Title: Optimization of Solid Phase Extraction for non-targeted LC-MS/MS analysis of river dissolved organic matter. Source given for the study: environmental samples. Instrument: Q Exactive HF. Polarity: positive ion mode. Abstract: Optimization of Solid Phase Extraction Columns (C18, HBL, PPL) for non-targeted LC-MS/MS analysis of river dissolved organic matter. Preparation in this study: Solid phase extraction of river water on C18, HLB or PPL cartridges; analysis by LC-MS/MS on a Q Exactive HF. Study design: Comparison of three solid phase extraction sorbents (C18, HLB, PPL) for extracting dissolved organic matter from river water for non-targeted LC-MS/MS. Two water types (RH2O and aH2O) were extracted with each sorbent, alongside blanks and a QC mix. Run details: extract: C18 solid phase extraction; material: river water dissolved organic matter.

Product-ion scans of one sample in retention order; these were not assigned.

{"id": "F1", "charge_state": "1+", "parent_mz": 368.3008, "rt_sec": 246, "peakList": [[57.0705,9],[59.0498,12],[74.0971,100],[103.0755,11],[223.1264,6],[243.1013,5]]}

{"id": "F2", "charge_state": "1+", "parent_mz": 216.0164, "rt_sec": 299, "peakList": [[54.0025,1],[165.0117,18],[166.0195,37],[216.0163,100]]}

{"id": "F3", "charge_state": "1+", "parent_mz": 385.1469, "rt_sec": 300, "peakList": [[51.9966,6],[59.0499,12],[74.0969,11],[102.0914,7],[159.0805,6],[252.2272,7],[334.1391,5],[382.9705,6],[385.1476,100]]}

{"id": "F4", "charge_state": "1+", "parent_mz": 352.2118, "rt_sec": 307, "peakList": [[74.0971,24],[87.0445,4],[180.0807,9],[190.0649,4],[206.0836,4],[207.0916,100],[221.7925,3],[235.0981,15],[334.1678,3]]}

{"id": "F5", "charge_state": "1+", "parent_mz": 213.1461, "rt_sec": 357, "peakList": [[88.0762,7],[91.0541,6],[111.0077,6],[139.0021,13],[157.0131,7],[157.1012,8],[171.1163,8],[185.0959,9],[185.1318,5],[213.1456,100]]}

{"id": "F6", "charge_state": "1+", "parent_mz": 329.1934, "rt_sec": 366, "peakList": [[81.0706,6],[98.9848,6],[105.0697,5],[175.0746,5],[199.1111,5],[241.1604,5],[283.1689,10],[299.0550,11],[311.1626,10],[329.1913,100]]}

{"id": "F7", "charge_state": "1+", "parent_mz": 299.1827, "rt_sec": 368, "peakList": [[81.0702,6],[105.0701,5],[121.0651,8],[147.0806,8],[157.1007,5],[173.0958,7],[221.9987,8],[253.1593,11],[281.1516,6],[299.1838,100]]}

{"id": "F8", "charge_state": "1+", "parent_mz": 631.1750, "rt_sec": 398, "peakList": [[74.0972,7],[218.2355,26],[303.3154,6],[485.1170,14],[486.1595,13],[499.1309,18],[500.1375,15],[514.1583,8],[515.1620,9],[587.1840,100]]}

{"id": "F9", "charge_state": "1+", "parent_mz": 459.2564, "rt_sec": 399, "peakList": [[64.9690,5],[74.0970,8],[107.0852,5],[116.9513,5],[208.1834,5],[211.1127,5],[220.8793,15],[387.2359,100],[417.8011,6],[459.2595,54]]}

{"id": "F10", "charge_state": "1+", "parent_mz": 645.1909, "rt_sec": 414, "peakList": [[50.0608,5],[222.1838,14],[512.1410,67],[569.5787,6],[645.1873,100]]}

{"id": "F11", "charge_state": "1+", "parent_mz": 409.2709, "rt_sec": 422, "peakList": [[57.0706,10],[74.0970,100],[207.0916,16],[217.8706,4],[235.0979,9]]}

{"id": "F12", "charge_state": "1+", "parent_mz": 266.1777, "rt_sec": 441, "peakList": [[91.0547,4],[182.0962,25],[183.1042,30],[209.1047,21],[210.1278,61],[223.1230,12],[224.1309,100],[251.0530,3],[251.1546,5],[266.1775,11]]}

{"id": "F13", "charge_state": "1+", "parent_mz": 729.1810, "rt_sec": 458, "peakList": [[142.0072,6],[149.8963,5],[217.1131,8],[217.1380,37],[303.3220,10],[305.9671,6],[609.2318,29],[634.0970,5],[649.4379,7],[729.1822,100]]}

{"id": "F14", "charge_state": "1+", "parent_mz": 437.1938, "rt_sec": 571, "peakList": [[68.0737,6],[74.0971,10],[133.1001,7],[182.9692,6],[203.9886,6],[210.1843,8],[280.0545,6],[303.1209,13],[303.3218,6],[437.1912,100]]}

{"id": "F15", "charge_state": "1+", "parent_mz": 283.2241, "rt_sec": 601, "peakList": [[67.0550,7],[71.0862,10],[81.0703,12],[95.0860,14],[107.0858,7],[109.1016,14],[123.1175,7],[219.8187,15],[268.9787,7],[283.2228,100]]}

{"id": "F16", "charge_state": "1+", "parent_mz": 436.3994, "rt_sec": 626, "peakList": [[57.0706,11],[71.0862,3],[74.0970,100],[87.0440,2],[89.0601,4],[144.9119,2],[303.3169,3]]}

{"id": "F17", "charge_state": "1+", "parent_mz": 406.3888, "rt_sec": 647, "peakList": [[57.0705,14],[74.0970,100],[77.9427,4],[142.0077,5],[303.3285,8]]}

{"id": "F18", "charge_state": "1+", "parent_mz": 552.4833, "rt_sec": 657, "peakList": [[57.0704,7],[74.0971,100],[152.9303,5],[217.2694,12],[303.3233,11]]}

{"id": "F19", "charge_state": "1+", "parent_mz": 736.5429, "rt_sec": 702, "peakList": [[57.0706,20],[74.0971,100],[256.8101,3],[383.1414,5],[439.2032,5],[495.2620,12],[497.5923,3],[516.2633,3],[551.3295,4]]}

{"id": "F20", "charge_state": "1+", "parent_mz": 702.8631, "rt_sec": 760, "peakList": [[71.0865,3],[90.9771,49],[158.9639,53],[226.9270,7],[226.9514,100],[303.3130,6],[303.3434,6],[362.9270,8],[550.9160,4],[696.9928,4]]}

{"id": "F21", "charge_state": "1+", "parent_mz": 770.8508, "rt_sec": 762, "peakList": [[53.9426,5],[63.9058,5],[90.9770,47],[158.9641,41],[225.8982,7],[226.9513,100],[282.8983,6],[287.1339,5],[303.3354,15],[362.9252,14]]}

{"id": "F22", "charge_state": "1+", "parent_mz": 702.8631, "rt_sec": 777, "peakList": [[90.9771,66],[92.0588,3],[129.9262,3],[158.9642,59],[223.7748,5],[226.9513,100]]}

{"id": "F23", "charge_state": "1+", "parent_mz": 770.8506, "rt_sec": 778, "peakList": [[90.9772,53],[108.0817,4],[119.0688,5],[158.9640,57],[226.9514,100],[226.9766,5],[303.3430,11],[362.9253,7],[380.8881,4],[639.7228,4]]}

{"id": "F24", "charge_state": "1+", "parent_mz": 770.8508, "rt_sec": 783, "peakList": [[66.0201,3],[90.9771,71],[158.9641,58],[169.0073,4],[226.9514,100],[293.1156,4],[294.9367,4],[362.9260,11],[403.1058,3],[524.0436,4]]}

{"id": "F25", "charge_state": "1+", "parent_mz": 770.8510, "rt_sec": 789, "peakList": [[90.9772,59],[158.9641,58],[226.9273,7],[226.9513,100],[226.9762,5],[294.9400,5],[319.6751,4],[362.9245,12],[531.6724,4],[536.4508,5]]}

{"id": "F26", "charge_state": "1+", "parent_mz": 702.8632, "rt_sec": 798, "peakList": [[90.9772,66],[154.8816,2],[158.9641,57],[226.9514,100],[303.3198,5],[328.0266,2],[362.9258,4]]}

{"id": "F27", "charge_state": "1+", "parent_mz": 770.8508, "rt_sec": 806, "peakList": [[90.9771,72],[91.0173,4],[158.9642,59],[226.9514,100],[229.7700,4],[294.9389,4],[307.2048,4],[362.9241,9],[422.2635,4]]}

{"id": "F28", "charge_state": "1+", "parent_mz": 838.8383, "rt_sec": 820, "peakList": [[90.9771,53],[158.9639,55],[215.1861,5],[223.7854,10],[226.9514,100],[294.9398,8],[362.9249,16],[682.7822,5]]}

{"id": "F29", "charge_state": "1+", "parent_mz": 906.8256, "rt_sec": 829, "peakList": [[78.9822,4],[90.9772,43],[158.9638,41],[226.9513,100],[294.9389,7],[350.0406,6],[362.9262,20],[430.9082,10]]}

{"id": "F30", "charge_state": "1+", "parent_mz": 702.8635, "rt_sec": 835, "peakList": [[90.9772,68],[156.1929,2],[158.9641,61],[171.8286,3],[192.8704,2],[226.9516,100],[303.3344,7],[362.9272,4],[466.2746,3],[690.5039,3]]}

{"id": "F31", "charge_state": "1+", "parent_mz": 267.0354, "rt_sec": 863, "peakList": [[73.0474,89],[91.0578,100],[225.0435,8],[227.0217,9],[229.0011,35],[247.0136,7],[251.0047,10],[252.9839,29],[265.0206,24],[267.0338,18]]}

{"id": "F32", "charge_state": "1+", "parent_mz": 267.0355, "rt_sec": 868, "peakList": [[73.0474,97],[91.0579,100],[225.0428,6],[227.0228,11],[229.0013,38],[249.0522,8],[251.0029,7],[252.9838,23],[265.0193,20],[267.0356,19]]}

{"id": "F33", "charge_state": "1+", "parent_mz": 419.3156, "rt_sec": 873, "peakList": [[57.0706,45],[71.0861,100],[85.1016,46],[149.0233,97]]}

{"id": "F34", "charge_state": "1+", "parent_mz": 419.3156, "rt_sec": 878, "peakList": [[57.0706,42],[71.0862,100],[85.1018,53],[126.8883,7],[149.0233,88],[321.2413,7]]}

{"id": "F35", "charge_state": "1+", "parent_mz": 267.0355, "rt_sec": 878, "peakList": [[73.0474,86],[91.0579,100],[211.0284,6],[227.0225,11],[229.0010,32],[249.0533,10],[251.0038,8],[252.9831,30],[265.0195,21],[267.0349,16]]}

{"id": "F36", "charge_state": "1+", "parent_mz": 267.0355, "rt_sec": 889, "peakList": [[73.0474,94],[91.0578,100],[218.2617,17],[227.0227,12],[229.0014,35],[247.0118,9],[249.0534,13],[252.9832,29],[265.0201,13],[267.0330,16]]}

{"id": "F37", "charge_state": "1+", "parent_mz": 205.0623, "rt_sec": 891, "peakList": [[55.0185,67],[111.0207,7],[133.0414,4],[149.0233,3],[149.0363,6],[149.0813,2],[159.0566,6],[167.0561,2],[187.0519,62],[205.0625,100]]}

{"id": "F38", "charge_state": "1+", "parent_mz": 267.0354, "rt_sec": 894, "peakList": [[73.0474,93],[91.0578,100],[227.0226,10],[229.0016,34],[247.0119,6],[249.0526,8],[251.0046,8],[252.9835,26],[265.0195,21],[267.0351,20]]}

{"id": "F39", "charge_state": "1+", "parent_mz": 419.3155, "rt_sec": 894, "peakList": [[57.0706,53],[71.0862,100],[85.1017,50],[92.0216,5],[149.0233,76],[218.2482,16],[218.2739,16]]}

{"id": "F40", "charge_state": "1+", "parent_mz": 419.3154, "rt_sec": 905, "peakList": [[57.0706,65],[71.0862,100],[85.1018,59],[149.0236,95],[149.9593,6],[170.0514,6],[218.2485,16],[218.2737,23],[303.3277,10],[309.0790,7]]}

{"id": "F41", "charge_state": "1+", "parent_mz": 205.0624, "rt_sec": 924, "peakList": [[55.0185,71],[105.0105,3],[111.0209,8],[121.0414,2],[133.0414,3],[149.0355,5],[159.0573,7],[167.0551,4],[187.0518,60],[205.0624,100]]}

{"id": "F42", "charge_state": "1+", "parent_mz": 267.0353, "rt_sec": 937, "peakList": [[73.0475,94],[91.0579,100],[225.0426,8],[227.0221,12],[229.0014,37],[247.0127,5],[251.0047,7],[252.9831,27],[265.0205,20],[267.0348,20]]}

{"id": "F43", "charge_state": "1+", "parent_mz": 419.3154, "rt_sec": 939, "peakList": [[57.0706,52],[71.0862,100],[76.0825,6],[85.1017,45],[98.0479,6],[149.0235,91]]}

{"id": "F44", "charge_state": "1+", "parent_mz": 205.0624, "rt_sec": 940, "peakList": [[55.0186,72],[105.0103,2],[111.0209,9],[121.0415,2],[133.0415,3],[149.0354,6],[159.0566,7],[167.0556,3],[187.0519,61],[205.0625,100]]}

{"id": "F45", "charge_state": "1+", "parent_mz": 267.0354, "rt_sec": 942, "peakList": [[73.0474,100],[91.0578,98],[225.0434,8],[227.0226,12],[229.0013,35],[247.0123,8],[251.0032,8],[252.9838,26],[265.0191,16],[267.0348,18]]}

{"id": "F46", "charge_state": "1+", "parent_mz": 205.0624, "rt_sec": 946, "peakList": [[55.0185,70],[105.0102,2],[111.0208,7],[133.0413,3],[149.0357,5],[159.0573,6],[167.0556,3],[187.0518,58],[205.0624,100]]}

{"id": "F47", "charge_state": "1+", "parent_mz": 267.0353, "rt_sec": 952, "peakList": [[73.0474,100],[91.0579,97],[220.9757,5],[227.0226,11],[229.0012,34],[247.0117,6],[251.0046,7],[252.9835,27],[265.0196,20],[267.0338,20]]}

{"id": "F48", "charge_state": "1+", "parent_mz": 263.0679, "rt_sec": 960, "peakList": [[55.0186,63],[102.9952,8],[131.0251,10],[159.0202,20],[175.0157,7],[177.0295,9],[213.0309,64],[231.0404,16],[245.0561,19],[263.0678,100]]}
